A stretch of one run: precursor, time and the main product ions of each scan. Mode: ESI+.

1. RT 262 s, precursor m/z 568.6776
-----
102.067: 21%
124.080: 13%
133.086: 100%
155.099: 22%
166.090: 13%
177.112: 65%
188.104: 12%
199.124: 21%
210.116: 16%
221.139: 54%
243.152: 27%
254.143: 11%
265.165: 18%
276.155: 10%
-----

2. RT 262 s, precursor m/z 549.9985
-----
102.067: 22%
111.072: 8%
124.080: 21%
133.086: 68%
146.093: 19%
155.099: 40%
177.112: 100%
190.120: 8%
199.125: 37%
210.114: 11%
221.138: 48%
243.152: 21%
265.165: 15%
309.190: 10%
-----

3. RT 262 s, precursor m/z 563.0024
-----
102.067: 17%
124.080: 19%
133.086: 79%
146.093: 11%
155.099: 44%
168.107: 12%
177.112: 100%
178.115: 8%
188.103: 9%
199.125: 54%
221.139: 55%
243.151: 30%
265.164: 29%
309.190: 11%
-----

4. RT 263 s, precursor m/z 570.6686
-----
102.067: 22%
124.080: 25%
133.086: 100%
146.094: 17%
155.099: 24%
166.090: 22%
177.112: 89%
188.103: 18%
199.125: 26%
221.138: 55%
232.129: 19%
243.152: 33%
265.166: 27%
276.156: 13%
-----

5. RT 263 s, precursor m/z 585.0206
-----
102.066: 24%
124.080: 22%
133.086: 100%
155.098: 18%
166.089: 17%
177.112: 84%
188.102: 19%
199.124: 45%
210.115: 20%
221.138: 62%
232.129: 18%
243.151: 27%
247.110: 20%
265.163: 30%
-----

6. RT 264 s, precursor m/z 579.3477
-----
102.067: 30%
124.080: 22%
131.070: 9%
133.086: 92%
146.093: 18%
155.099: 38%
168.108: 12%
177.112: 100%
178.114: 10%
199.125: 50%
221.139: 60%
243.151: 27%
265.164: 23%
309.190: 11%
-----

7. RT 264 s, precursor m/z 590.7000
-----
102.067: 39%
124.080: 25%
133.085: 100%
146.094: 18%
155.098: 38%
166.090: 20%
177.112: 92%
199.125: 53%
210.116: 26%
221.138: 72%
232.131: 20%
243.151: 35%
265.163: 30%
343.164: 51%
-----

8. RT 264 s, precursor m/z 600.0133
-----
102.066: 28%
124.081: 25%
133.085: 100%
155.099: 18%
166.088: 21%
177.111: 91%
199.126: 22%
210.116: 18%
221.138: 71%
232.128: 16%
243.150: 34%
254.143: 19%
265.163: 33%
598.025: 17%
-----

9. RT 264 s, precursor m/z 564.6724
-----
102.067: 20%
124.081: 10%
133.085: 100%
146.094: 11%
155.100: 29%
168.106: 9%
177.112: 61%
199.126: 34%
221.136: 33%
222.141: 9%
243.150: 22%
265.162: 10%
295.225: 9%
309.188: 20%
-----

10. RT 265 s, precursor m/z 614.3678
-----
102.066: 20%
124.080: 16%
133.085: 100%
144.076: 21%
155.098: 17%
166.089: 14%
177.111: 74%
199.124: 25%
210.115: 15%
221.137: 65%
232.129: 16%
243.149: 26%
254.140: 16%
265.162: 20%
-----

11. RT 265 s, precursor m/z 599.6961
-----
102.066: 27%
124.079: 16%
133.085: 77%
144.076: 18%
146.093: 16%
155.098: 24%
166.089: 16%
177.111: 100%
199.124: 25%
221.138: 44%
232.128: 16%
243.150: 21%
254.141: 17%
265.161: 25%
-----

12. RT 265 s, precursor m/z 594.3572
-----
102.066: 29%
124.080: 26%
133.085: 90%
134.088: 15%
146.094: 20%
155.098: 46%
177.111: 100%
199.124: 42%
221.137: 80%
243.150: 43%
265.163: 36%
343.163: 20%
591.310: 20%
592.317: 17%
-----

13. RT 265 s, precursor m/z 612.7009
-----
102.067: 21%
124.079: 35%
133.085: 100%
144.076: 15%
155.098: 27%
166.091: 18%
177.111: 98%
199.124: 33%
210.114: 14%
221.138: 55%
243.151: 32%
265.163: 47%
309.188: 16%
353.212: 19%
-----

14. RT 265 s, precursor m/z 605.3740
-----
102.067: 16%
124.080: 25%
133.085: 72%
146.095: 25%
155.098: 46%
168.105: 11%
177.111: 100%
199.124: 36%
221.136: 51%
232.125: 13%
243.149: 33%
265.161: 33%
301.150: 16%
309.187: 12%
-----

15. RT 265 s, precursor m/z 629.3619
-----
102.067: 27%
124.080: 27%
133.085: 100%
144.075: 23%
166.089: 24%
177.111: 71%
188.102: 17%
199.124: 25%
221.137: 43%
232.129: 19%
243.150: 24%
265.163: 23%
627.374: 19%
627.711: 18%
-----

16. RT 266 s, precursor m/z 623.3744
-----
102.067: 32%
124.080: 16%
133.086: 100%
146.093: 14%
155.100: 30%
168.105: 11%
177.112: 89%
199.124: 41%
221.138: 56%
243.152: 40%
265.163: 39%
301.151: 11%
309.191: 14%
540.007: 23%
-----

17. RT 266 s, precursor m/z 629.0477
-----
102.068: 21%
124.080: 21%
133.085: 78%
144.078: 21%
146.093: 16%
155.100: 24%
166.089: 19%
177.112: 100%
188.102: 24%
199.123: 26%
221.138: 43%
232.126: 18%
243.151: 25%
265.163: 29%
-----

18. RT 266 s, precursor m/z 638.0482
-----
102.067: 23%
124.080: 17%
133.086: 100%
144.077: 9%
146.093: 15%
155.098: 26%
177.112: 77%
199.125: 38%
221.138: 57%
243.151: 27%
265.163: 40%
287.176: 9%
309.189: 16%
353.215: 9%
-----

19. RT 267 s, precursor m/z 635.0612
-----
102.067: 22%
124.080: 29%
133.086: 100%
146.094: 20%
155.097: 28%
168.107: 14%
177.111: 83%
195.122: 10%
199.124: 38%
221.138: 68%
243.150: 43%
265.163: 45%
287.177: 20%
309.190: 16%
-----

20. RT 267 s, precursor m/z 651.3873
-----
102.067: 23%
124.080: 23%
133.086: 100%
146.092: 15%
155.098: 23%
168.106: 10%
177.112: 92%
199.125: 39%
221.138: 63%
243.151: 25%
265.164: 27%
287.177: 16%
309.189: 15%
353.213: 13%
-----

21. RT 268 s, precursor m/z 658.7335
-----
102.067: 15%
124.081: 25%
133.085: 100%
144.077: 16%
146.094: 14%
166.092: 15%
177.112: 61%
188.104: 14%
199.125: 24%
221.138: 39%
243.152: 24%
254.144: 14%
265.164: 27%
353.214: 11%
-----

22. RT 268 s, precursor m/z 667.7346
-----
102.067: 17%
124.080: 15%
133.086: 100%
146.093: 10%
155.099: 19%
175.096: 9%
177.112: 70%
199.126: 28%
221.138: 71%
243.151: 30%
265.164: 35%
287.178: 13%
309.191: 13%
353.217: 11%
-----

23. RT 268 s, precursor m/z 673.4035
-----
102.067: 20%
124.079: 24%
133.086: 100%
144.077: 29%
166.089: 16%
177.112: 66%
188.104: 15%
199.125: 15%
221.138: 47%
232.129: 15%
254.141: 15%
265.168: 17%
671.406: 16%
673.398: 16%
-----

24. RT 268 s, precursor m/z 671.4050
-----
102.067: 43%
124.081: 17%
133.086: 100%
144.078: 13%
146.093: 13%
155.100: 20%
177.111: 83%
199.124: 32%
221.138: 49%
243.150: 27%
265.164: 27%
287.178: 12%
309.192: 23%
671.405: 14%
-----

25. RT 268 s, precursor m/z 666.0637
-----
102.067: 39%
124.080: 25%
133.086: 100%
146.094: 12%
155.099: 20%
168.109: 17%
175.097: 10%
177.112: 78%
199.125: 35%
221.138: 57%
243.151: 39%
265.163: 27%
309.190: 22%
353.213: 15%
-----

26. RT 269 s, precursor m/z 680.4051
-----
102.067: 30%
124.080: 30%
133.086: 90%
144.075: 15%
146.093: 13%
155.098: 22%
168.107: 13%
177.112: 100%
199.124: 44%
221.138: 57%
243.150: 49%
265.164: 35%
287.176: 13%
309.190: 15%
-----

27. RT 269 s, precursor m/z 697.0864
-----
102.067: 27%
117.091: 8%
124.080: 22%
133.086: 100%
144.077: 9%
146.092: 14%
155.098: 12%
166.090: 9%
177.112: 67%
199.125: 17%
221.138: 34%
243.151: 23%
265.165: 26%
309.190: 9%
-----

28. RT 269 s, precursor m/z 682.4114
-----
102.067: 22%
124.081: 19%
133.086: 100%
134.089: 10%
144.076: 10%
146.094: 25%
155.098: 24%
175.096: 18%
177.112: 91%
199.125: 31%
221.138: 49%
243.151: 44%
265.165: 40%
309.189: 11%
-----

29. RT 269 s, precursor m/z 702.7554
-----
102.067: 26%
124.081: 21%
133.086: 100%
144.076: 28%
146.091: 21%
155.097: 18%
166.090: 21%
177.112: 91%
199.125: 16%
221.139: 46%
243.151: 18%
265.165: 19%
700.754: 34%
702.746: 31%
-----

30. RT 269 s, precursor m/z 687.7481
-----
102.068: 16%
124.081: 23%
133.085: 100%
134.091: 15%
144.077: 16%
155.098: 23%
166.089: 19%
175.098: 15%
177.112: 91%
199.126: 20%
221.140: 39%
222.140: 15%
243.150: 31%
265.163: 31%
-----

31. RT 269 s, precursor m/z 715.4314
-----
102.067: 22%
124.080: 21%
133.086: 100%
144.076: 31%
155.099: 23%
166.091: 20%
168.106: 15%
177.112: 68%
199.124: 16%
221.138: 32%
243.151: 22%
265.165: 24%
309.189: 13%
715.435: 35%
-----

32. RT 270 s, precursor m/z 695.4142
-----
102.067: 45%
117.091: 13%
131.070: 14%
133.085: 100%
155.099: 18%
168.107: 19%
175.095: 13%
177.112: 74%
199.124: 32%
221.139: 62%
243.151: 65%
265.167: 37%
287.176: 15%
353.217: 17%
-----

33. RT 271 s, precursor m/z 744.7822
-----
102.067: 17%
124.081: 17%
133.085: 100%
144.076: 26%
146.094: 17%
155.099: 13%
166.089: 22%
177.111: 69%
188.103: 16%
221.138: 23%
243.153: 13%
265.164: 19%
309.190: 14%
744.783: 25%
-----

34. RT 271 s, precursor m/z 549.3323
-----
102.067: 26%
124.081: 29%
133.086: 91%
144.076: 13%
146.093: 23%
155.099: 34%
166.089: 14%
168.107: 16%
177.112: 100%
188.102: 17%
199.126: 36%
221.139: 54%
243.150: 28%
265.165: 19%
-----

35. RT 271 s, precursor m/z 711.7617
-----
102.066: 16%
124.080: 19%
133.086: 100%
146.093: 15%
155.099: 19%
177.113: 38%
199.127: 16%
201.122: 9%
221.138: 26%
243.152: 11%
265.163: 19%
283.173: 11%
309.187: 9%
353.219: 11%
-----

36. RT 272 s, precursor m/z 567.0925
-----
102.068: 25%
124.080: 26%
133.086: 77%
146.093: 28%
155.099: 30%
168.107: 14%
175.095: 9%
177.112: 100%
178.113: 7%
199.125: 32%
221.139: 58%
243.152: 22%
265.162: 22%
309.191: 9%
-----

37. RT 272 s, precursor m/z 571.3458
-----
102.067: 25%
124.081: 21%
133.086: 91%
144.076: 15%
146.093: 20%
155.099: 28%
166.090: 16%
168.107: 21%
177.112: 100%
199.125: 38%
221.138: 65%
243.152: 21%
265.165: 22%
309.190: 13%
-----

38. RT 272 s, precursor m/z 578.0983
-----
102.067: 25%
124.080: 26%
133.086: 100%
146.093: 35%
155.099: 35%
166.089: 9%
168.107: 19%
177.112: 96%
190.120: 10%
199.125: 38%
221.139: 63%
243.151: 29%
265.165: 25%
309.190: 9%
-----

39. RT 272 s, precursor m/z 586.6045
-----
102.067: 28%
124.080: 30%
133.086: 100%
144.076: 10%
146.093: 21%
155.099: 29%
168.106: 21%
177.112: 92%
199.125: 30%
221.138: 62%
232.128: 10%
243.151: 19%
265.165: 24%
309.190: 14%
-----

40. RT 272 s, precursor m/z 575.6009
-----
102.067: 33%
124.080: 22%
133.086: 87%
134.089: 10%
146.093: 27%
155.099: 41%
168.109: 13%
177.112: 100%
190.119: 10%
199.126: 38%
221.139: 51%
243.151: 23%
265.164: 27%
309.190: 11%
-----

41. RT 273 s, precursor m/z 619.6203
-----
102.067: 23%
124.080: 27%
133.086: 100%
144.077: 26%
146.094: 28%
155.099: 21%
166.089: 24%
177.112: 88%
199.124: 33%
210.116: 16%
221.138: 55%
232.128: 19%
243.151: 26%
265.164: 25%
-----

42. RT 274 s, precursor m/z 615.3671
-----
102.068: 29%
124.081: 28%
133.086: 100%
144.075: 13%
146.094: 24%
155.099: 29%
168.106: 17%
177.112: 98%
199.125: 35%
221.138: 54%
243.152: 32%
265.164: 31%
309.192: 15%
353.215: 14%
-----

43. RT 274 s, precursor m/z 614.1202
-----
102.067: 29%
124.080: 31%
133.085: 81%
146.093: 24%
155.099: 32%
168.107: 18%
175.095: 11%
177.113: 100%
190.118: 11%
199.125: 41%
221.139: 53%
243.151: 30%
265.165: 33%
309.190: 17%
-----

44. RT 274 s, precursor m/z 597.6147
-----
102.067: 20%
124.080: 21%
133.086: 100%
146.094: 31%
155.098: 21%
168.106: 13%
175.097: 12%
177.112: 74%
190.119: 17%
199.126: 55%
221.138: 58%
243.150: 29%
265.163: 22%
309.190: 14%
-----

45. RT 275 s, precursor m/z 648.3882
-----
102.067: 47%
124.080: 29%
133.086: 100%
144.077: 24%
146.093: 23%
155.099: 26%
168.106: 14%
175.096: 13%
177.112: 90%
199.124: 35%
221.138: 54%
243.151: 29%
265.164: 35%
287.172: 15%
-----

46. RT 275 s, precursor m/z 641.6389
-----
102.067: 28%
124.080: 32%
133.086: 100%
144.077: 15%
146.093: 30%
155.099: 23%
168.107: 18%
177.112: 89%
190.120: 15%
199.124: 42%
221.138: 71%
243.151: 40%
265.163: 30%
309.189: 17%
-----

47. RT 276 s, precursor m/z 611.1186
-----
102.068: 40%
124.080: 52%
133.086: 100%
146.093: 61%
155.098: 37%
168.106: 23%
177.112: 94%
180.102: 41%
199.124: 48%
221.139: 64%
243.152: 35%
265.162: 42%
303.168: 29%
609.328: 22%
-----

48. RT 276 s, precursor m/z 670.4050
-----
102.067: 35%
124.081: 22%
133.086: 100%
144.076: 15%
146.094: 19%
155.099: 24%
166.090: 13%
168.108: 16%
177.112: 78%
199.124: 27%
221.138: 49%
243.150: 20%
265.164: 18%
353.219: 13%
-----

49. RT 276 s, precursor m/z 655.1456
-----
102.066: 28%
124.081: 29%
133.086: 100%
146.094: 22%
155.098: 19%
166.089: 11%
168.107: 12%
177.112: 87%
190.119: 12%
199.125: 31%
221.138: 50%
243.153: 30%
265.164: 38%
309.190: 12%
-----

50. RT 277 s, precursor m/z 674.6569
-----
102.068: 26%
117.091: 9%
124.081: 27%
133.086: 100%
144.077: 10%
146.093: 19%
155.099: 25%
168.106: 20%
177.112: 72%
199.124: 27%
221.137: 55%
243.151: 31%
265.164: 33%
309.190: 16%
-----

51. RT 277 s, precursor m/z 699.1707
-----
102.068: 35%
124.081: 33%
133.086: 100%
144.077: 15%
146.093: 18%
155.099: 16%
168.107: 11%
177.112: 57%
188.102: 11%
199.126: 22%
221.139: 45%
243.151: 25%
265.165: 23%
309.190: 16%
-----

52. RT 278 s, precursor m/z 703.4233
-----
102.067: 31%
117.090: 13%
124.080: 33%
133.086: 100%
144.077: 12%
146.093: 23%
155.099: 18%
168.107: 11%
177.112: 75%
199.125: 31%
221.138: 59%
243.151: 23%
265.165: 15%
309.191: 17%
-----

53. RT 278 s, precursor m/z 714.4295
-----
102.068: 26%
117.091: 11%
124.080: 28%
133.086: 100%
144.078: 19%
146.095: 15%
155.099: 13%
166.090: 12%
177.112: 68%
199.125: 20%
221.138: 32%
232.129: 10%
243.152: 14%
265.165: 18%
-----

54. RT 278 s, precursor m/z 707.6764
-----
102.066: 44%
124.081: 36%
133.086: 100%
144.077: 19%
146.093: 20%
155.099: 21%
166.089: 19%
177.112: 94%
199.124: 29%
221.139: 60%
243.152: 45%
265.165: 46%
309.190: 20%
458.205: 22%
-----

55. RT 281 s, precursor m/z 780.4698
-----
102.068: 20%
117.089: 19%
124.081: 22%
133.087: 100%
144.075: 31%
146.094: 23%
155.099: 32%
166.090: 23%
175.097: 16%
177.112: 61%
188.103: 19%
221.138: 29%
243.149: 24%
309.190: 15%
-----

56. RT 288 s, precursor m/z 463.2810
-----
102.066: 24%
111.071: 11%
124.078: 43%
131.071: 10%
133.085: 100%
146.094: 37%
155.099: 56%
168.106: 33%
177.112: 62%
177.145: 10%
190.120: 18%
199.125: 24%
221.139: 19%
265.167: 11%
-----

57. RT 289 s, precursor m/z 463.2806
-----
102.067: 39%
124.080: 41%
133.086: 92%
146.093: 73%
155.099: 50%
168.108: 16%
177.112: 100%
190.118: 17%
199.124: 36%
221.137: 33%
243.150: 17%
389.209: 17%
415.252: 16%
461.254: 56%
-----

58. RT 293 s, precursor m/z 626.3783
-----
102.067: 33%
124.081: 42%
133.086: 92%
146.093: 33%
155.098: 29%
168.107: 31%
177.112: 100%
190.121: 20%
199.125: 35%
212.133: 15%
221.139: 57%
243.151: 39%
265.166: 36%
309.191: 18%
-----

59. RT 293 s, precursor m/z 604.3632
-----
102.067: 40%
124.081: 46%
133.086: 100%
146.093: 32%
155.098: 32%
168.106: 25%
177.112: 86%
190.120: 17%
199.126: 35%
212.133: 14%
221.139: 56%
243.152: 34%
265.164: 23%
301.154: 15%
-----

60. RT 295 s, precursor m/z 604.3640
-----
102.068: 23%
124.081: 37%
133.086: 92%
146.094: 43%
155.099: 30%
168.108: 34%
177.112: 100%
188.102: 24%
190.120: 24%
199.125: 27%
221.138: 53%
243.150: 28%
265.164: 28%
301.154: 34%
-----

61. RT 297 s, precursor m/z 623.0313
-----
102.067: 28%
124.081: 54%
133.086: 100%
146.094: 38%
168.106: 28%
177.112: 67%
190.119: 28%
199.124: 27%
212.133: 26%
221.138: 72%
243.152: 26%
265.164: 23%
540.005: 41%
623.031: 98%
-----

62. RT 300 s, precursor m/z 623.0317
-----
102.067: 37%
124.080: 49%
133.085: 100%
146.094: 56%
155.097: 26%
157.049: 31%
168.107: 32%
177.111: 70%
199.123: 22%
221.139: 43%
265.166: 34%
477.986: 25%
540.005: 55%
623.029: 88%
-----

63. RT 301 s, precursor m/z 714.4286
-----
102.068: 33%
133.085: 100%
144.076: 17%
146.094: 43%
166.092: 20%
177.112: 31%
199.123: 16%
221.139: 34%
222.138: 16%
243.150: 21%
265.166: 21%
309.189: 16%
353.217: 22%
375.225: 17%
-----

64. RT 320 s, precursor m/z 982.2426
-----
339.269: 16%
357.282: 100%
358.284: 71%
359.286: 11%
375.290: 34%
376.293: 9%
589.446: 12%
589.948: 9%
749.571: 15%
767.581: 16%
768.585: 9%
785.594: 39%
786.096: 29%
786.596: 25%
-----

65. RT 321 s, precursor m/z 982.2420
-----
322.260: 2%
339.266: 9%
340.267: 2%
357.279: 100%
358.283: 24%
359.283: 6%
373.273: 2%
375.290: 16%
376.291: 3%
589.943: 2%
749.565: 3%
767.580: 4%
785.588: 8%
786.593: 4%
-----

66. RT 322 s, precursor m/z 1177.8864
-----
215.179: 3%
247.169: 3%
339.269: 4%
357.279: 100%
358.281: 27%
359.284: 3%
375.290: 21%
376.292: 5%
749.567: 10%
750.579: 5%
767.576: 10%
768.583: 4%
785.590: 9%
786.596: 4%
-----

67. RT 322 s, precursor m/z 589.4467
-----
133.088: 11%
177.112: 9%
180.101: 17%
199.124: 10%
201.162: 8%
215.176: 9%
221.145: 12%
275.193: 9%
285.184: 9%
339.263: 9%
343.164: 10%
357.278: 100%
358.284: 25%
375.287: 15%
-----

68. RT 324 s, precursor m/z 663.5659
-----
117.090: 3%
124.079: 6%
133.084: 5%
146.098: 3%
224.237: 13%
225.239: 4%
236.236: 7%
243.148: 4%
254.248: 100%
255.251: 26%
256.253: 4%
272.259: 60%
273.260: 25%
414.311: 4%
-----

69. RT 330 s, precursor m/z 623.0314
-----
288.935: 11%
289.943: 14%
331.953: 23%
351.955: 15%
373.962: 12%
393.971: 29%
413.977: 21%
455.985: 28%
475.993: 27%
477.988: 23%
540.006: 46%
558.015: 27%
559.015: 14%
623.031: 100%
-----

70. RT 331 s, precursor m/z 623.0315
-----
125.994: 19%
177.113: 17%
289.944: 26%
331.954: 31%
357.282: 52%
358.282: 22%
393.973: 28%
413.975: 23%
455.983: 23%
475.994: 46%
477.991: 38%
540.006: 77%
558.012: 45%
623.031: 100%
-----

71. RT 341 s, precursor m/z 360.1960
-----
110.062: 6%
161.996: 9%
165.069: 6%
201.044: 8%
229.103: 6%
310.157: 15%
311.161: 6%
312.168: 7%
313.160: 5%
322.160: 13%
324.164: 11%
342.184: 8%
358.283: 7%
360.196: 100%
-----

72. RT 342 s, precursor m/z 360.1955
-----
110.059: 7%
174.995: 8%
175.996: 7%
229.102: 11%
231.097: 11%
297.162: 7%
310.156: 15%
312.178: 10%
314.171: 9%
322.159: 10%
325.173: 8%
344.183: 8%
358.285: 11%
360.196: 100%
-----

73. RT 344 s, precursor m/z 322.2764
-----
95.064: 7%
112.089: 4%
119.083: 6%
123.116: 7%
137.104: 6%
149.131: 5%
165.091: 100%
166.094: 11%
233.229: 8%
243.210: 6%
261.219: 7%
304.260: 7%
305.244: 5%
322.280: 22%
-----

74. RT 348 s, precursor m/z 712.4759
-----
109.096: 6%
250.251: 8%
270.280: 7%
280.263: 100%
281.265: 28%
288.291: 6%
298.272: 85%
298.338: 9%
299.281: 29%
300.290: 6%
318.298: 19%
318.353: 8%
415.209: 6%
712.485: 6%
-----

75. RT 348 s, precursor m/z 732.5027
-----
271.289: 4%
280.262: 51%
281.269: 12%
282.278: 12%
283.278: 10%
288.288: 12%
298.273: 46%
299.275: 17%
300.290: 18%
318.300: 100%
319.304: 21%
364.279: 6%
437.191: 11%
732.508: 5%
-----

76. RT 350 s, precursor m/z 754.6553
-----
133.083: 5%
280.260: 5%
282.280: 9%
283.284: 3%
300.289: 18%
301.289: 8%
318.301: 100%
319.303: 21%
320.310: 8%
-----

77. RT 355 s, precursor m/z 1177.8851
-----
175.146: 2%
215.180: 3%
243.208: 2%
275.201: 3%
339.268: 4%
357.279: 100%
358.282: 24%
359.283: 5%
375.288: 10%
376.291: 3%
393.299: 2%
785.590: 30%
786.597: 12%
787.600: 3%
-----

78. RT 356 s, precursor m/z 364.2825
-----
159.113: 5%
295.226: 8%
362.264: 11%
364.282: 100%
-----

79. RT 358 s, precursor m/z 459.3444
-----
95.084: 10%
165.089: 6%
211.150: 8%
384.332: 9%
416.281: 6%
423.318: 8%
459.344: 100%
-----

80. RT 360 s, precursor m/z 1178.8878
-----
243.210: 2%
321.257: 2%
339.268: 12%
340.271: 3%
357.282: 100%
357.898: 4%
358.283: 62%
359.284: 7%
375.289: 20%
376.292: 5%
785.594: 75%
786.597: 60%
787.598: 19%
788.600: 4%
-----

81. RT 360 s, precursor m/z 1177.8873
-----
195.138: 7%
243.210: 6%
339.270: 46%
340.272: 11%
357.282: 100%
357.908: 8%
358.285: 89%
359.286: 21%
375.291: 57%
376.293: 15%
785.595: 94%
786.599: 84%
787.600: 50%
788.601: 6%
-----

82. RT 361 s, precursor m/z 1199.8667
-----
415.284: 100%
416.286: 26%
417.289: 3%
433.293: 6%
434.295: 2%
807.575: 44%
808.578: 22%
809.578: 6%
-----

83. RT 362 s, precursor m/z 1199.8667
-----
415.283: 100%
416.286: 30%
417.288: 4%
433.292: 5%
434.293: 2%
807.575: 42%
808.578: 20%
809.580: 6%
-----

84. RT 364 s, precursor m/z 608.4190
-----
149.134: 8%
177.114: 11%
195.137: 8%
216.182: 9%
247.171: 8%
261.182: 11%
339.267: 13%
357.280: 100%
358.280: 15%
395.229: 8%
431.247: 23%
449.258: 24%
468.278: 9%
608.415: 11%
-----

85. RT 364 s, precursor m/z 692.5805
-----
135.117: 2%
211.207: 2%
252.269: 11%
253.271: 3%
264.270: 9%
266.254: 1%
282.279: 100%
283.282: 24%
284.286: 3%
298.273: 1%
300.290: 92%
301.293: 17%
301.335: 2%
302.299: 1%
-----

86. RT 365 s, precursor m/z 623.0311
-----
282.279: 47%
289.943: 22%
322.270: 25%
331.955: 32%
333.950: 33%
391.972: 29%
393.969: 58%
413.977: 35%
475.993: 24%
477.988: 46%
540.001: 76%
558.014: 42%
559.017: 23%
623.031: 100%
-----

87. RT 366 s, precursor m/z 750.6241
-----
211.205: 3%
252.268: 7%
253.271: 1%
264.267: 3%
282.280: 100%
283.283: 16%
284.283: 3%
300.290: 77%
301.293: 14%
302.295: 2%
362.210: 4%
750.620: 4%
-----

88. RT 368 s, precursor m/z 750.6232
-----
211.204: 2%
252.267: 11%
264.270: 5%
282.280: 100%
283.281: 27%
284.288: 2%
300.289: 93%
301.294: 17%
302.292: 3%
362.212: 4%
365.313: 2%
748.606: 2%
750.620: 5%
-----

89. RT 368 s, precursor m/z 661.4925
-----
146.093: 8%
282.279: 18%
283.284: 7%
302.161: 7%
314.190: 8%
315.173: 11%
326.190: 9%
329.182: 6%
344.200: 24%
346.199: 7%
362.211: 100%
363.211: 20%
364.209: 41%
661.495: 25%
-----

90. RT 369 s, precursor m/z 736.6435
-----
211.205: 4%
252.267: 12%
253.273: 5%
264.269: 5%
282.279: 100%
283.281: 33%
286.279: 2%
300.290: 94%
301.294: 20%
302.294: 3%
349.280: 2%
736.639: 4%
-----

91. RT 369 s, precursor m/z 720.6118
-----
156.104: 2%
189.164: 2%
242.937: 3%
252.269: 13%
253.271: 2%
264.268: 6%
265.263: 3%
282.279: 100%
283.282: 22%
284.285: 4%
300.290: 65%
301.294: 14%
302.296: 3%
599.227: 3%
-----

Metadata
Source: Homo sapiens
Acquired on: maXis
Study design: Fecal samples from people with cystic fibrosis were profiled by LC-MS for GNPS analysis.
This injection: clinical group: cystic fibrosis; material: feces
Dataset: CF Fecal study
Repository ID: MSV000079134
